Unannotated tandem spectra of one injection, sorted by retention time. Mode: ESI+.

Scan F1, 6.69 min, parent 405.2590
                  m/z RelativeIntensity [%]
===========================================
             128.9537                    20
             149.0591                    16
             201.1357                    13
             233.1184                    42
             241.8973                    13
             242.3028                    12
             360.1220                    35
             360.2286                   100
             372.3810                    12

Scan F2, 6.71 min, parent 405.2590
                  m/z RelativeIntensity [%]
===========================================
             148.9820                    10
             193.1141                    10
             233.1809                     9
             234.1800                    16
             271.2686                     9
             304.2027                    47
             321.2877                    27
             323.1651                    10
             327.1353                    23
             331.3253                    11
             345.3073                    21
             347.1990                    55
             359.3370                    11
             360.2218                    91
             369.2578                    23
             373.3054                    17
             387.1586                   100
             388.2339                    70

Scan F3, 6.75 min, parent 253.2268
                  m/z RelativeIntensity [%]
===========================================
             123.0832                    13
             148.9672                    16
             164.1732                     8
             165.0443                     8
             166.0734                    11
             175.1133                     8
             177.0934                     8
             193.0633                    19
             195.0338                    16
             197.1087                     7
             206.0979                     9
             207.1267                    10
             211.1142                    12
             217.0909                    23
             219.0710                    13
             225.1750                    21
             235.1088                   100
             236.1326                     9

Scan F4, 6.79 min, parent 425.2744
                  m/z RelativeIntensity [%]
===========================================
             326.1663                    16
             351.2402                     4
             390.2507                    16
             407.2369                    12
             408.2737                   100

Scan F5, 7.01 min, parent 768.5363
                  m/z RelativeIntensity [%]
===========================================
             347.3207                     7
             361.4022                     8
             392.3449                    16
             393.4165                   100
             395.2454                    10
             416.4550                     7
             465.2383                    54
             485.3245                    12
             577.4952                    12
             594.3073                     7
             627.6842                     8
             670.6284                    56
             710.3279                     7
             724.7711                    12
             732.3046                     9
             749.8755                    12
             750.9257                    19
             751.6169                    21

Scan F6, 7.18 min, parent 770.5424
                  m/z RelativeIntensity [%]
===========================================
             393.4417                    23
             394.3090                    91
             395.2503                    82
             466.3813                    31
             485.3486                    24
             609.4384                    20
             629.5538                    25
             646.8284                    21
             658.4342                    27
             685.1146                    44
             689.5419                    24
             696.2370                    23
             711.5619                   100
             726.0704                    46
             727.0021                    24
             735.4405                    27
             752.7546                    20
             753.5311                    88

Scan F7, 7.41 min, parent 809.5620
                  m/z RelativeIntensity [%]
===========================================
             208.0146                    17
             376.3877                    14
             416.2831                    15
             434.2086                   100
             525.3143                    17
             620.4821                    16
             625.7488                    17
             637.4508                    13
             712.7305                    22
             723.5190                    26
             741.0380                    34
             746.8476                    14
             766.3462                    13
             773.4131                    12
             778.1223                    13
             780.4556                    10
             791.3768                    22
             792.9122                    19

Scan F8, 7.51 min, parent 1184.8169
                  m/z RelativeIntensity [%]
===========================================
             622.1772                    17
             765.3710                     9
            1004.5336                    21
            1010.5728                    53
            1031.8633                    12
            1039.6088                    12
            1097.7135                    37
            1103.7975                    34
            1117.4652                    18
            1122.6331                   100
            1126.7964                    13
            1133.1954                    46
            1140.8730                    17
            1147.1345                    59
            1149.5725                    18
            1154.2910                    66
            1167.2139                    77
            1175.6710                    56

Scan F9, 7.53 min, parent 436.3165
                  m/z RelativeIntensity [%]
===========================================
             376.2769                    36
             377.3217                   100
             378.3498                    51
             417.4030                     7
             418.5032                    13
             419.4091                    10

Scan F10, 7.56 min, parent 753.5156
                  m/z RelativeIntensity [%]
===========================================
             376.2594                    61
             377.2624                   100
             378.2654                    55

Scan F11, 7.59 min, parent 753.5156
                  m/z RelativeIntensity [%]
===========================================
             376.2654                    59
             377.2485                   100
             378.2408                    58

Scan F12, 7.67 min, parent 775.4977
                  m/z RelativeIntensity [%]
===========================================
             398.2548                    57
             399.2498                   100
             400.2310                    56

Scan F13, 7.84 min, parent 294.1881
                  m/z RelativeIntensity [%]
===========================================
             209.1235                   100
             210.1091                    87
             211.0930                    16
             219.1286                     9
             275.1828                    31
             276.2425                    21
             277.1965                     5

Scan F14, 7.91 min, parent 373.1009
                  m/z RelativeIntensity [%]
===========================================
             103.8527                    27
             128.9535                    49
             139.0720                    30
             193.9221                    25
             195.1876                    24
             197.1135                    34
             283.2628                    37
             288.1703                    60
             297.8031                    25
             313.1974                   100
             317.1114                    29
             341.2268                    38
             356.1396                    24
             359.3629                    28

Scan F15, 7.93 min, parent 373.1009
                  m/z RelativeIntensity [%]
===========================================
             138.9864                    10
             167.1108                    19
             197.2071                    15
             207.1741                    15
             221.1349                    10
             270.3151                    12
             289.2910                    13
             313.3848                    76
             315.2160                    14
             317.3013                    15
             329.3392                    21
             337.3574                    26
             341.4154                    15
             345.2003                    23
             354.7020                    16
             355.3523                   100
             356.4063                    48
             357.1369                    17

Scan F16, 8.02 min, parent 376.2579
                  m/z RelativeIntensity [%]
===========================================
             209.0429                    10
             292.2233                     7
             293.1618                   100
             302.1581                    54
             358.2349                    69

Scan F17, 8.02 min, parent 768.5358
                  m/z RelativeIntensity [%]
===========================================
             376.3438                    83
             392.4413                     5
             393.3810                    62
             465.5107                     6
             485.2546                     4
             573.0937                     4
             670.6320                    19
             682.7097                     5
             750.4999                    11
             751.6011                   100

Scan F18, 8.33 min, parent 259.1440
                  m/z RelativeIntensity [%]
===========================================
             116.1566                     6
             137.0464                    11
             149.0937                    10
             175.1230                     4
             199.1981                     4
             201.1301                     9
             203.0417                    34
             215.1930                     9
             217.0505                   100
             231.2155                    11
             241.1440                    31

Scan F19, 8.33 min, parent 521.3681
                  m/z RelativeIntensity [%]
===========================================
             128.1069                   100
             146.1176                    54
             376.2592                    23

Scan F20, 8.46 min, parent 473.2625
                  m/z RelativeIntensity [%]
===========================================
             267.1828                    11
             311.2293                    10
             325.1986                    10
             341.2650                    11
             353.2708                    12
             371.3181                    19
             374.3172                   100
             376.3441                    23
             413.3137                    20
             415.3586                    24
             416.4385                    10
             417.3066                    35
             427.3667                    10
             429.0754                    10
             429.8524                    10
             454.3766                    12
             455.3890                    60
             456.2786                    53

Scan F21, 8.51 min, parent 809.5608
                  m/z RelativeIntensity [%]
===========================================
             208.0049                    65
             376.4465                    23
             398.3442                    30
             434.3153                    54
             611.0645                    22
             651.4940                    23
             711.8263                    33
             712.7431                    35
             723.6531                   100
             724.3834                    20
             725.3741                    34
             727.3341                    30
             749.3606                    25
             765.3972                    39
             766.2382                    42
             778.3141                    57
             783.7628                    36
             791.4093                    23

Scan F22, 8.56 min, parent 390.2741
                  m/z RelativeIntensity [%]
===========================================
             209.1776                     8
             288.2326                     6
             292.2763                    14
             293.2126                    35
             302.2393                    10
             306.2296                    23
             307.2499                    43
             308.3694                     4
             316.3312                    25
             320.2453                     5
             354.4081                     5
             372.3601                   100
             373.3256                    13

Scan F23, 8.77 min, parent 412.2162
                  m/z RelativeIntensity [%]
===========================================
             245.1544                     8
             283.2267                     8
             291.2463                     9
             296.2227                     8
             311.2510                    10
             327.1408                    14
             328.1508                    33
             329.1611                    55
             337.1783                    25
             338.1788                    82
             339.1559                    12
             351.2770                    32
             352.2111                     9
             354.2101                    13
             376.3263                     8
             393.2566                    52
             394.2528                   100
             395.2755                    69

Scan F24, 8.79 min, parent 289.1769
                  m/z RelativeIntensity [%]
===========================================
              88.0938                    12
             106.0930                    30
             107.0669                     7
             149.1061                    15
             167.1220                     7
             189.0547                     8
             215.1271                     7
             227.2106                    27
             229.1844                    11
             231.2310                    10
             233.1693                     8
             243.2278                    16
             245.0959                     7
             247.2036                     6
             253.2604                     5
             261.2710                    13
             271.1543                   100
             272.0293                     6

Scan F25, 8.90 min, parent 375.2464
                  m/z RelativeIntensity [%]
===========================================
             209.1427                     8
             270.3226                     5
             275.2351                     5
             290.2148                    12
             291.1432                     7
             292.2428                    12
             293.1720                   100
             302.2065                    46
             315.2459                     8
             318.1928                     4
             356.3625                     8
             357.2783                    24
             358.3146                    86

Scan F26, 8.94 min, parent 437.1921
                  m/z RelativeIntensity [%]
===========================================
             140.0702                    45
             183.1325                    21
             210.1220                    10
             265.1687                     9
             297.2870                     9
             307.1393                    11
             310.2786                    25
             319.3213                    19
             321.2104                    10
             337.1551                    15
             345.2671                    10
             363.2947                    10
             377.1006                    43
             379.2262                    26
             392.2611                    18
             401.3582                    11
             419.4002                   100
             420.3454                    41

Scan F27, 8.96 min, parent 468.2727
                  m/z RelativeIntensity [%]
===========================================
             171.0790                    24
             293.0949                    11
             336.2808                    10
             349.3629                    13
             365.1907                    42
             366.2977                    18
             404.2659                    10
             408.2195                    20
             409.3225                     9
             410.3649                    59
             412.0838                    11
             422.4193                    11
             423.3764                    14
             426.9128                    11
             433.3905                    17
             450.2310                    80
             451.4106                   100
             459.6511                    39

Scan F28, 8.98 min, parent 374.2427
                  m/z RelativeIntensity [%]
===========================================
             128.9535                     1
             355.2481                     1
             374.2430                   100

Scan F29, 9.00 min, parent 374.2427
                  m/z RelativeIntensity [%]
===========================================
             149.1802                     9
             169.0154                    10
             255.2266                     8
             286.2786                    11
             288.9089                    13
             291.1923                     7
             299.3162                     6
             300.1892                     5
             311.3041                     4
             314.0184                    15
             315.1593                    14
             317.3844                     6
             318.2230                     6
             333.0805                     6
             339.3010                     4
             355.4140                    46
             356.2604                    60
             357.1747                   100

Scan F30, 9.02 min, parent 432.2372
                  m/z RelativeIntensity [%]
===========================================
             318.9980                     4
             320.9135                    15
             322.9844                    13
             374.2950                     6
             397.2952                     7
             414.1268                    18
             415.2228                   100
             416.2534                     5

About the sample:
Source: Homo sapiens
MS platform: LTQ Orbitrap Velos
Preparation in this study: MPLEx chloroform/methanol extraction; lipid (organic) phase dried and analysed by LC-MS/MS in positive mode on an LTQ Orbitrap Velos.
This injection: treatment: icMERS-CoV infection; time: 0 hours; material: Calu-3 2B4 cells; method: lipidomics, positive mode
Dataset: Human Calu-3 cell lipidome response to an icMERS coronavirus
